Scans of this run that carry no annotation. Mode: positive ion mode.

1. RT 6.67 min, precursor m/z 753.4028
| mass | intensity (%) |
| :--- | :--- |
| 89.057 | 5 |
| 453.301 | 7 |
| 513.316 | 4 |
| 573.332 | 6 |
| 631.374 | 6 |
| 633.364 | 5 |
| 634.361 | 5 |
| 693.388 | 13 |
| 694.386 | 4 |
| 749.411 | 7 |
| 750.417 | 9 |
| 751.426 | 33 |
| 751.518 | 9 |
| 753.405 | 100 |

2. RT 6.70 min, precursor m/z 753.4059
| mass | intensity (%) |
| :--- | :--- |
| 89.058 | 8 |
| 133.105 | 5 |
| 453.300 | 12 |
| 513.317 | 8 |
| 573.336 | 16 |
| 633.365 | 14 |
| 634.365 | 8 |
| 693.385 | 24 |
| 694.381 | 6 |
| 749.393 | 5 |
| 750.410 | 12 |
| 751.420 | 30 |
| 751.527 | 12 |
| 753.403 | 100 |

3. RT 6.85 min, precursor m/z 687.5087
| mass | intensity (%) |
| :--- | :--- |
| 89.057 | 7 |
| 133.085 | 14 |
| 177.108 | 5 |
| 199.143 | 2 |
| 255.231 | 100 |
| 256.235 | 17 |
| 257.235 | 2 |
| 463.258 | 3 |
| 669.482 | 10 |
| 670.483 | 5 |
| 684.480 | 3 |
| 687.510 | 24 |

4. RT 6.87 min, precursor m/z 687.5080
| mass | intensity (%) |
| :--- | :--- |
| 89.060 | 8 |
| 133.085 | 7 |
| 175.095 | 2 |
| 177.110 | 3 |
| 255.229 | 100 |
| 256.234 | 26 |
| 506.351 | 2 |
| 669.482 | 12 |
| 670.503 | 4 |
| 671.474 | 3 |
| 684.452 | 3 |
| 684.953 | 4 |
| 685.500 | 3 |
| 687.509 | 35 |

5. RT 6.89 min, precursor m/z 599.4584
| mass | intensity (%) |
| :--- | :--- |
| 89.058 | 4 |
| 131.072 | 2 |
| 177.111 | 2 |
| 255.231 | 100 |
| 256.235 | 19 |
| 257.239 | 2 |
| 428.345 | 3 |
| 553.275 | 3 |
| 581.427 | 21 |
| 582.430 | 4 |
| 596.346 | 3 |
| 597.259 | 2 |
| 597.401 | 3 |
| 599.450 | 14 |

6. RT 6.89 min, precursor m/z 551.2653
| mass | intensity (%) |
| :--- | :--- |
| 131.069 | 3 |
| 221.139 | 5 |
| 233.172 | 3 |
| 255.231 | 26 |
| 407.227 | 7 |
| 421.201 | 5 |
| 435.215 | 4 |
| 436.223 | 4 |
| 450.240 | 3 |
| 451.248 | 4 |
| 509.253 | 4 |
| 537.401 | 8 |
| 549.393 | 3 |
| 551.264 | 100 |

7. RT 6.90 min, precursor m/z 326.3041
| mass | intensity (%) |
| :--- | :--- |
| 87.026 | 5 |
| 95.087 | 6 |
| 97.101 | 8 |
| 107.082 | 5 |
| 109.098 | 6 |
| 123.114 | 8 |
| 135.113 | 6 |
| 282.291 | 9 |
| 284.280 | 6 |
| 307.234 | 8 |
| 308.303 | 6 |
| 309.275 | 11 |
| 310.285 | 6 |
| 326.302 | 100 |

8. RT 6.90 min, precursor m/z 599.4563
| mass | intensity (%) |
| :--- | :--- |
| 89.058 | 6 |
| 121.102 | 3 |
| 133.084 | 11 |
| 177.110 | 4 |
| 255.194 | 4 |
| 255.230 | 100 |
| 256.234 | 22 |
| 257.239 | 4 |
| 581.426 | 18 |
| 582.427 | 10 |
| 596.414 | 3 |
| 596.896 | 3 |
| 597.407 | 3 |
| 599.454 | 14 |

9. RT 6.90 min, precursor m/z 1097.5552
| mass | intensity (%) |
| :--- | :--- |
| 677.403 | 6 |
| 799.446 | 7 |
| 857.476 | 11 |
| 917.478 | 6 |
| 976.530 | 7 |
| 977.525 | 10 |
| 978.526 | 6 |
| 1037.540 | 9 |
| 1038.520 | 7 |
| 1093.573 | 8 |
| 1093.610 | 9 |
| 1094.567 | 8 |
| 1095.573 | 45 |
| 1097.559 | 100 |

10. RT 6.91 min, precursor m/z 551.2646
| mass | intensity (%) |
| :--- | :--- |
| 117.090 | 5 |
| 131.065 | 4 |
| 255.229 | 56 |
| 407.185 | 5 |
| 407.224 | 10 |
| 421.202 | 13 |
| 435.215 | 11 |
| 463.217 | 6 |
| 493.310 | 4 |
| 509.248 | 4 |
| 510.256 | 3 |
| 523.276 | 6 |
| 537.404 | 6 |
| 551.265 | 100 |

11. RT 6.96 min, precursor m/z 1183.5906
| mass | intensity (%) |
| :--- | :--- |
| 884.489 | 6 |
| 943.515 | 9 |
| 1003.510 | 8 |
| 1059.569 | 5 |
| 1063.552 | 12 |
| 1064.561 | 8 |
| 1123.573 | 11 |
| 1124.587 | 9 |
| 1125.588 | 5 |
| 1180.526 | 5 |
| 1180.580 | 7 |
| 1180.642 | 5 |
| 1181.609 | 31 |
| 1183.594 | 100 |

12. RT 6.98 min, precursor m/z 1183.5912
| mass | intensity (%) |
| :--- | :--- |
| 225.159 | 6 |
| 883.479 | 8 |
| 1001.549 | 7 |
| 1003.520 | 12 |
| 1004.542 | 8 |
| 1063.535 | 12 |
| 1064.540 | 5 |
| 1121.573 | 6 |
| 1121.636 | 5 |
| 1123.576 | 13 |
| 1125.570 | 5 |
| 1180.635 | 11 |
| 1181.607 | 25 |
| 1183.596 | 100 |

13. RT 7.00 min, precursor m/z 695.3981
| mass | intensity (%) |
| :--- | :--- |
| 133.084 | 10 |
| 313.290 | 9 |
| 455.319 | 12 |
| 456.313 | 9 |
| 515.340 | 15 |
| 573.377 | 11 |
| 575.355 | 24 |
| 633.394 | 8 |
| 634.410 | 8 |
| 635.382 | 20 |
| 637.379 | 8 |
| 692.404 | 16 |
| 693.417 | 28 |
| 695.402 | 100 |

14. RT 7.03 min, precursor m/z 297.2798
| mass | intensity (%) |
| :--- | :--- |
| 81.031 | 6 |
| 81.071 | 15 |
| 85.102 | 10 |
| 87.042 | 8 |
| 93.068 | 6 |
| 97.100 | 6 |
| 108.088 | 7 |
| 109.099 | 7 |
| 123.116 | 6 |
| 254.138 | 7 |
| 256.260 | 12 |
| 263.166 | 8 |
| 279.269 | 10 |
| 297.281 | 100 |

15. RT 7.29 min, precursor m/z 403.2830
| mass | intensity (%) |
| :--- | :--- |
| 91.055 | 7 |
| 171.139 | 9 |
| 187.155 | 8 |
| 229.047 | 10 |
| 266.248 | 8 |
| 296.292 | 9 |
| 311.118 | 7 |
| 329.250 | 10 |
| 335.208 | 8 |
| 361.254 | 8 |
| 386.331 | 9 |
| 401.267 | 26 |
| 401.344 | 17 |
| 403.279 | 100 |

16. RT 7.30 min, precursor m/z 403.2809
| mass | intensity (%) |
| :--- | :--- |
| 93.069 | 5 |
| 95.084 | 5 |
| 107.080 | 6 |
| 118.060 | 8 |
| 141.967 | 5 |
| 149.060 | 6 |
| 149.132 | 6 |
| 211.207 | 5 |
| 221.144 | 6 |
| 265.248 | 4 |
| 331.155 | 6 |
| 401.304 | 11 |
| 401.346 | 10 |
| 403.281 | 100 |

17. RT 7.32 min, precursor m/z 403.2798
| mass | intensity (%) |
| :--- | :--- |
| 108.090 | 4 |
| 113.131 | 4 |
| 123.046 | 6 |
| 126.090 | 4 |
| 166.100 | 7 |
| 177.132 | 4 |
| 201.158 | 4 |
| 295.292 | 5 |
| 299.147 | 4 |
| 345.161 | 5 |
| 383.346 | 5 |
| 401.249 | 5 |
| 401.344 | 21 |
| 403.282 | 100 |

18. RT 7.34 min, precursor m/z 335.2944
| mass | intensity (%) |
| :--- | :--- |
| 81.032 | 16 |
| 83.083 | 16 |
| 92.059 | 18 |
| 95.049 | 10 |
| 97.099 | 11 |
| 123.078 | 12 |
| 123.115 | 8 |
| 133.096 | 11 |
| 137.093 | 9 |
| 149.138 | 10 |
| 274.344 | 10 |
| 303.267 | 13 |
| 333.344 | 9 |
| 335.297 | 100 |

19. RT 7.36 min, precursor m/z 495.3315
| mass | intensity (%) |
| :--- | :--- |
| 98.985 | 22 |
| 121.099 | 7 |
| 156.091 | 8 |
| 187.958 | 8 |
| 201.149 | 7 |
| 317.285 | 7 |
| 364.972 | 8 |
| 375.294 | 8 |
| 435.314 | 24 |
| 436.317 | 13 |
| 437.331 | 8 |
| 493.338 | 14 |
| 493.826 | 9 |
| 495.326 | 100 |

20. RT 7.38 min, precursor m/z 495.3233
| mass | intensity (%) |
| :--- | :--- |
| 127.110 | 9 |
| 131.087 | 10 |
| 188.148 | 14 |
| 189.125 | 9 |
| 223.172 | 13 |
| 226.858 | 9 |
| 254.212 | 9 |
| 274.187 | 10 |
| 338.975 | 9 |
| 353.228 | 11 |
| 424.330 | 9 |
| 435.308 | 21 |
| 435.383 | 9 |
| 495.325 | 100 |

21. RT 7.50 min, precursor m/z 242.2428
| mass | intensity (%) |
| :--- | :--- |
| 84.080 | 68 |
| 85.004 | 100 |
| 85.101 | 62 |
| 97.098 | 65 |
| 113.128 | 81 |
| 209.154 | 97 |
| 223.170 | 76 |
| 224.239 | 86 |
| 227.170 | 68 |
| 228.235 | 73 |

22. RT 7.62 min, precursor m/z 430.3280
| mass | intensity (%) |
| :--- | :--- |
| 81.068 | 16 |
| 120.080 | 88 |
| 121.098 | 16 |
| 123.115 | 32 |
| 149.094 | 16 |
| 166.085 | 100 |
| 167.090 | 21 |
| 190.167 | 14 |
| 249.222 | 13 |
| 351.326 | 20 |
| 427.293 | 13 |
| 427.352 | 21 |
| 428.304 | 15 |
| 428.362 | 17 |

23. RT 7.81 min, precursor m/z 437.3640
| mass | intensity (%) |
| :--- | :--- |
| 85.062 | 5 |
| 97.102 | 6 |
| 98.983 | 100 |
| 100.987 | 5 |
| 109.104 | 8 |
| 116.997 | 12 |
| 125.122 | 5 |
| 160.126 | 6 |
| 181.118 | 4 |
| 210.994 | 5 |
| 215.179 | 5 |
| 317.320 | 4 |
| 327.338 | 5 |
| 435.362 | 4 |

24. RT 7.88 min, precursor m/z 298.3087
| mass | intensity (%) |
| :--- | :--- |
| 97.104 | 8 |
| 111.108 | 4 |
| 143.083 | 3 |
| 154.087 | 3 |
| 211.211 | 4 |
| 215.174 | 5 |
| 239.258 | 4 |
| 256.261 | 100 |
| 257.264 | 35 |
| 260.190 | 4 |
| 279.229 | 3 |
| 282.272 | 4 |
| 288.066 | 5 |
| 298.307 | 74 |

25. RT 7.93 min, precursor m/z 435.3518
| mass | intensity (%) |
| :--- | :--- |
| 98.983 | 100 |
| 109.061 | 4 |
| 116.994 | 10 |
| 151.075 | 35 |
| 153.081 | 4 |
| 177.132 | 5 |
| 191.108 | 13 |
| 219.131 | 4 |
| 220.183 | 4 |
| 319.190 | 4 |
| 415.346 | 6 |
| 416.359 | 7 |
| 433.300 | 7 |
| 433.367 | 12 |

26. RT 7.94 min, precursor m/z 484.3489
| mass | intensity (%) |
| :--- | :--- |
| 81.030 | 100 |
| 95.086 | 60 |
| 115.110 | 93 |
| 149.133 | 43 |
| 175.135 | 45 |
| 216.178 | 53 |
| 239.070 | 42 |
| 285.794 | 42 |
| 363.359 | 43 |
| 467.388 | 53 |
| 481.262 | 52 |
| 481.338 | 45 |
| 481.561 | 90 |
| 482.427 | 47 |

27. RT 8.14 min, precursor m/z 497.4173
| mass | intensity (%) |
| :--- | :--- |
| 97.099 | 14 |
| 98.982 | 39 |
| 207.213 | 15 |
| 221.226 | 13 |
| 373.333 | 15 |
| 435.340 | 17 |
| 437.319 | 12 |
| 437.363 | 12 |
| 482.721 | 13 |
| 494.362 | 17 |
| 494.497 | 30 |
| 494.564 | 100 |
| 495.567 | 92 |
| 497.417 | 27 |

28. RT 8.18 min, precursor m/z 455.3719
| mass | intensity (%) |
| :--- | :--- |
| 95.082 | 11 |
| 99.113 | 13 |
| 109.104 | 16 |
| 197.192 | 11 |
| 290.254 | 12 |
| 339.322 | 73 |
| 340.325 | 16 |
| 340.344 | 17 |
| 353.345 | 100 |
| 354.333 | 14 |
| 361.353 | 12 |
| 367.355 | 18 |
| 368.365 | 15 |
| 455.376 | 26 |

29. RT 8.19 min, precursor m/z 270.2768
| mass | intensity (%) |
| :--- | :--- |
| 86.056 | 3 |
| 124.089 | 4 |
| 125.125 | 4 |
| 135.124 | 3 |
| 145.099 | 2 |
| 191.173 | 7 |
| 193.154 | 4 |
| 194.200 | 4 |
| 211.095 | 4 |
| 246.989 | 3 |
| 270.278 | 100 |

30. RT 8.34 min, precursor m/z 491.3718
| mass | intensity (%) |
| :--- | :--- |
| 98.981 | 25 |
| 101.096 | 16 |
| 123.117 | 14 |
| 173.024 | 16 |
| 208.168 | 14 |
| 235.206 | 12 |
| 242.278 | 16 |
| 249.215 | 12 |
| 348.927 | 13 |
| 360.324 | 12 |
| 381.097 | 18 |
| 433.321 | 21 |
| 489.331 | 14 |
| 491.369 | 100 |

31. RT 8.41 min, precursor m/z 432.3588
| mass | intensity (%) |
| :--- | :--- |
| 98.984 | 99 |
| 109.097 | 11 |
| 152.081 | 9 |
| 164.082 | 51 |
| 189.090 | 8 |
| 190.101 | 8 |
| 191.104 | 100 |
| 192.105 | 17 |
| 203.100 | 9 |
| 267.171 | 10 |
| 414.338 | 14 |
| 415.356 | 15 |
| 430.369 | 12 |
| 432.356 | 66 |

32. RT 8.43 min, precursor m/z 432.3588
| mass | intensity (%) |
| :--- | :--- |
| 98.983 | 100 |
| 109.098 | 6 |
| 135.080 | 8 |
| 152.083 | 8 |
| 164.082 | 11 |
| 165.088 | 12 |
| 191.106 | 90 |
| 192.111 | 12 |
| 194.995 | 7 |
| 413.352 | 6 |
| 414.344 | 9 |
| 415.355 | 10 |
| 430.373 | 8 |
| 432.357 | 77 |

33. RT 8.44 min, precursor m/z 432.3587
| mass | intensity (%) |
| :--- | :--- |
| 98.983 | 100 |
| 116.992 | 8 |
| 151.073 | 7 |
| 152.083 | 8 |
| 164.079 | 17 |
| 165.086 | 7 |
| 189.091 | 9 |
| 191.103 | 80 |
| 192.111 | 18 |
| 414.351 | 7 |
| 415.360 | 8 |
| 430.293 | 6 |
| 430.392 | 10 |
| 432.360 | 58 |

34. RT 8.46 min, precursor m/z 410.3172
| mass | intensity (%) |
| :--- | :--- |
| 95.083 | 23 |
| 98.980 | 17 |
| 99.079 | 14 |
| 108.088 | 10 |
| 150.072 | 11 |
| 151.073 | 66 |
| 191.105 | 14 |
| 206.128 | 12 |
| 271.218 | 10 |
| 273.194 | 12 |
| 369.326 | 13 |
| 408.316 | 17 |
| 408.447 | 14 |
| 410.319 | 100 |

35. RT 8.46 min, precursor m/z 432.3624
| mass | intensity (%) |
| :--- | :--- |
| 98.983 | 100 |
| 151.075 | 21 |
| 164.086 | 12 |
| 167.070 | 4 |
| 177.090 | 7 |
| 189.087 | 9 |
| 191.105 | 38 |
| 213.009 | 11 |
| 214.987 | 5 |
| 229.002 | 8 |
| 263.275 | 5 |
| 398.382 | 4 |
| 430.382 | 12 |
| 432.357 | 26 |

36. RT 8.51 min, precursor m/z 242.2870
| mass | intensity (%) |
| :--- | :--- |
| 85.102 | 13 |
| 100.119 | 3 |
| 187.082 | 3 |
| 199.179 | 4 |
| 242.283 | 100 |

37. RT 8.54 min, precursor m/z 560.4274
| mass | intensity (%) |
| :--- | :--- |
| 86.058 | 10 |
| 99.080 | 6 |
| 101.094 | 5 |
| 115.112 | 30 |
| 117.089 | 100 |
| 131.099 | 5 |
| 173.153 | 49 |
| 175.131 | 48 |
| 176.136 | 5 |
| 233.138 | 5 |
| 233.169 | 13 |
| 291.211 | 14 |
| 557.444 | 37 |
| 558.457 | 20 |

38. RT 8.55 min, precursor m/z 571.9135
| mass | intensity (%) |
| :--- | :--- |
| 81.030 | 58 |
| 115.111 | 91 |
| 116.114 | 15 |
| 117.090 | 43 |
| 173.153 | 100 |
| 185.135 | 81 |
| 214.155 | 73 |
| 231.194 | 35 |
| 233.172 | 25 |
| 243.173 | 28 |
| 269.727 | 15 |
| 289.232 | 19 |
| 429.291 | 20 |
| 569.570 | 15 |

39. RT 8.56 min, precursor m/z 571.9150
| mass | intensity (%) |
| :--- | :--- |
| 81.031 | 34 |
| 115.110 | 58 |
| 117.090 | 28 |
| 173.153 | 100 |
| 175.137 | 11 |
| 185.135 | 44 |
| 193.137 | 11 |
| 231.194 | 17 |
| 233.171 | 15 |
| 311.220 | 12 |
| 347.283 | 11 |
| 429.281 | 14 |
| 557.453 | 11 |
| 569.422 | 11 |

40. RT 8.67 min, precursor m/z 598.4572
| mass | intensity (%) |
| :--- | :--- |
| 81.028 | 33 |
| 87.042 | 28 |
| 115.078 | 34 |
| 115.111 | 74 |
| 173.153 | 100 |
| 174.157 | 31 |
| 175.132 | 29 |
| 185.132 | 55 |
| 214.157 | 39 |
| 231.193 | 22 |
| 243.173 | 22 |
| 445.313 | 21 |
| 595.413 | 22 |
| 598.454 | 21 |

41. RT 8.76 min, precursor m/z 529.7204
| mass | intensity (%) |
| :--- | :--- |
| 108.083 | 17 |
| 115.075 | 26 |
| 117.090 | 100 |
| 118.093 | 23 |
| 120.040 | 9 |
| 146.111 | 21 |
| 151.139 | 11 |
| 174.114 | 19 |
| 175.131 | 44 |
| 233.173 | 42 |
| 254.252 | 15 |
| 511.497 | 18 |
| 526.961 | 13 |
| 527.418 | 10 |

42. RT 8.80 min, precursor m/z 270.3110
| mass | intensity (%) |
| :--- | :--- |
| 81.069 | 74 |
| 93.071 | 78 |
| 122.057 | 70 |
| 165.086 | 78 |
| 174.101 | 74 |
| 211.204 | 93 |
| 241.082 | 89 |
| 250.024 | 100 |
| 251.175 | 85 |
| 253.137 | 74 |

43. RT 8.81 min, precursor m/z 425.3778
| mass | intensity (%) |
| :--- | :--- |
| 87.041 | 13 |
| 121.098 | 11 |
| 135.115 | 18 |
| 149.130 | 12 |
| 177.166 | 13 |
| 191.178 | 10 |
| 193.156 | 9 |
| 201.164 | 10 |
| 205.196 | 10 |
| 217.191 | 13 |
| 231.212 | 24 |
| 269.230 | 12 |
| 423.361 | 24 |
| 425.381 | 100 |

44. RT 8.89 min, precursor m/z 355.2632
| mass | intensity (%) |
| :--- | :--- |
| 95.085 | 11 |
| 119.083 | 15 |
| 131.090 | 13 |
| 133.094 | 9 |
| 141.092 | 12 |
| 147.118 | 11 |
| 165.122 | 10 |
| 213.160 | 19 |
| 215.175 | 14 |
| 235.167 | 15 |
| 249.178 | 15 |
| 275.196 | 11 |
| 295.079 | 11 |
| 355.259 | 100 |

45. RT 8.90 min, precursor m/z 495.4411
| mass | intensity (%) |
| :--- | :--- |
| 85.062 | 16 |
| 98.983 | 100 |
| 103.072 | 4 |
| 116.990 | 7 |
| 125.132 | 4 |
| 237.262 | 4 |
| 267.175 | 11 |
| 268.175 | 6 |
| 365.372 | 4 |
| 435.355 | 22 |
| 436.356 | 4 |
| 449.440 | 6 |
| 492.539 | 4 |
| 495.439 | 6 |

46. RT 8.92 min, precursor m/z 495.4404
| mass | intensity (%) |
| :--- | :--- |
| 85.065 | 30 |
| 97.100 | 5 |
| 98.983 | 100 |
| 103.076 | 5 |
| 125.132 | 5 |
| 137.130 | 7 |
| 267.168 | 19 |
| 267.269 | 5 |
| 268.168 | 8 |
| 365.376 | 7 |
| 435.359 | 32 |
| 436.361 | 9 |
| 453.333 | 6 |
| 495.447 | 11 |

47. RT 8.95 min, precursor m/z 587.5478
| mass | intensity (%) |
| :--- | :--- |
| 87.043 | 21 |
| 151.150 | 9 |
| 160.110 | 9 |
| 179.110 | 8 |
| 234.834 | 10 |
| 291.309 | 9 |
| 353.271 | 8 |
| 568.387 | 9 |
| 584.452 | 10 |
| 584.520 | 8 |
| 584.565 | 10 |
| 585.475 | 11 |
| 585.583 | 8 |
| 587.552 | 100 |

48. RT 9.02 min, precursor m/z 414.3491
| mass | intensity (%) |
| :--- | :--- |
| 131.975 | 9 |
| 136.089 | 11 |
| 150.062 | 28 |
| 151.073 | 100 |
| 152.084 | 20 |
| 175.078 | 11 |
| 177.091 | 10 |
| 191.104 | 31 |
| 191.140 | 17 |
| 245.091 | 8 |
| 256.225 | 10 |
| 326.294 | 9 |
| 412.379 | 14 |
| 414.344 | 100 |

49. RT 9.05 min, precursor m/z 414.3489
| mass | intensity (%) |
| :--- | :--- |
| 113.134 | 15 |
| 119.086 | 22 |
| 150.065 | 23 |
| 151.073 | 85 |
| 158.077 | 16 |
| 167.180 | 12 |
| 189.163 | 17 |
| 191.107 | 13 |
| 200.160 | 14 |
| 243.215 | 17 |
| 321.276 | 11 |
| 339.261 | 37 |
| 385.325 | 11 |
| 414.350 | 100 |

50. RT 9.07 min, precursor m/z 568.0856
| mass | intensity (%) |
| :--- | :--- |
| 117.088 | 9 |
| 175.133 | 9 |
| 281.295 | 15 |
| 282.278 | 100 |
| 283.283 | 22 |
| 299.305 | 16 |
| 300.309 | 7 |
| 309.325 | 19 |
| 310.309 | 96 |
| 311.311 | 23 |
| 312.249 | 5 |
| 327.336 | 20 |
| 565.568 | 79 |
| 566.570 | 31 |

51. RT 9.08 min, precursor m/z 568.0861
| mass | intensity (%) |
| :--- | :--- |
| 117.090 | 16 |
| 146.111 | 5 |
| 175.131 | 5 |
| 281.296 | 17 |
| 282.278 | 93 |
| 283.281 | 26 |
| 299.304 | 20 |
| 300.308 | 7 |
| 309.325 | 24 |
| 310.310 | 88 |
| 311.313 | 26 |
| 327.335 | 8 |
| 565.568 | 100 |
| 566.573 | 41 |

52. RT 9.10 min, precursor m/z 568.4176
| mass | intensity (%) |
| :--- | :--- |
| 117.089 | 15 |
| 175.133 | 7 |
| 281.296 | 14 |
| 282.279 | 93 |
| 283.281 | 26 |
| 299.307 | 21 |
| 300.306 | 5 |
| 309.325 | 13 |
| 310.310 | 92 |
| 311.313 | 15 |
| 327.335 | 16 |
| 328.338 | 7 |
| 565.566 | 100 |
| 566.571 | 50 |

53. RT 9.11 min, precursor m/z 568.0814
| mass | intensity (%) |
| :--- | :--- |
| 115.077 | 7 |
| 117.090 | 20 |
| 175.133 | 17 |
| 281.294 | 18 |
| 282.277 | 92 |
| 283.281 | 20 |
| 299.307 | 15 |
| 300.308 | 7 |
| 309.325 | 13 |
| 310.309 | 100 |
| 311.314 | 18 |
| 327.338 | 30 |
| 565.566 | 86 |
| 566.572 | 45 |

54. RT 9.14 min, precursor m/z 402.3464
| mass | intensity (%) |
| :--- | :--- |
| 107.049 | 2 |
| 123.046 | 3 |
| 136.049 | 7 |
| 137.060 | 22 |
| 138.067 | 11 |
| 139.067 | 2 |
| 149.056 | 3 |
| 150.067 | 7 |
| 163.073 | 3 |
| 177.090 | 15 |
| 178.096 | 4 |
| 387.328 | 3 |
| 400.264 | 5 |
| 402.350 | 100 |

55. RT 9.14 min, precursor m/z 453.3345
| mass | intensity (%) |
| :--- | :--- |
| 99.990 | 8 |
| 100.993 | 8 |
| 133.067 | 10 |
| 161.089 | 6 |
| 168.105 | 10 |
| 187.035 | 48 |
| 188.041 | 15 |
| 189.903 | 8 |
| 239.206 | 7 |
| 265.109 | 10 |
| 267.168 | 7 |
| 284.267 | 7 |
| 313.247 | 6 |
| 453.328 | 100 |

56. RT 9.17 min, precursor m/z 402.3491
| mass | intensity (%) |
| :--- | :--- |
| 121.066 | 2 |
| 136.051 | 6 |
| 137.059 | 22 |
| 138.067 | 8 |
| 149.060 | 1 |
| 150.067 | 4 |
| 162.065 | 1 |
| 163.075 | 3 |
| 177.090 | 17 |
| 178.095 | 4 |
| 191.107 | 2 |
| 192.121 | 1 |
| 400.397 | 1 |
| 402.348 | 100 |

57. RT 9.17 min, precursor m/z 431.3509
| mass | intensity (%) |
| :--- | :--- |
| 98.983 | 100 |
| 151.075 | 10 |
| 163.109 | 6 |
| 165.090 | 23 |
| 167.068 | 22 |
| 179.069 | 4 |
| 192.115 | 6 |
| 205.119 | 6 |
| 207.096 | 7 |
| 221.114 | 7 |
| 413.349 | 7 |
| 429.279 | 13 |
| 429.375 | 35 |
| 431.354 | 75 |

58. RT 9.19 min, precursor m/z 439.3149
| mass | intensity (%) |
| :--- | :--- |
| 98.983 | 100 |
| 99.117 | 3 |
| 100.987 | 10 |
| 116.995 | 5 |
| 173.018 | 11 |
| 174.022 | 4 |
| 191.032 | 4 |
| 203.123 | 5 |
| 239.146 | 3 |
| 267.171 | 4 |
| 437.195 | 3 |
| 437.235 | 12 |
| 437.371 | 7 |
| 437.492 | 3 |

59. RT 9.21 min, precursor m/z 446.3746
| mass | intensity (%) |
| :--- | :--- |
| 95.080 | 41 |
| 123.078 | 56 |
| 151.075 | 41 |
| 165.090 | 100 |
| 174.119 | 41 |
| 188.083 | 51 |
| 191.110 | 43 |
| 203.105 | 59 |
| 253.806 | 54 |
| 399.236 | 57 |
| 428.373 | 57 |
| 444.333 | 100 |
| 444.445 | 63 |
| 446.376 | 69 |

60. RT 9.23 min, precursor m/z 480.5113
| mass | intensity (%) |
| :--- | :--- |
| 87.042 | 6 |
| 91.073 | 6 |
| 97.099 | 7 |
| 98.983 | 43 |
| 117.095 | 6 |
| 145.106 | 8 |
| 210.179 | 10 |
| 228.236 | 11 |
| 408.328 | 7 |
| 436.355 | 6 |
| 439.313 | 13 |
| 465.384 | 6 |
| 477.433 | 7 |
| 480.517 | 100 |

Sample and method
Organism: Homo sapiens
MS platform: maXis
Study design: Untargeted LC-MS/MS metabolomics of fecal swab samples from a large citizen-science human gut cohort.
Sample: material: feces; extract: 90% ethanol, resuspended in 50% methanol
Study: AmericanGut3K dataset
Repository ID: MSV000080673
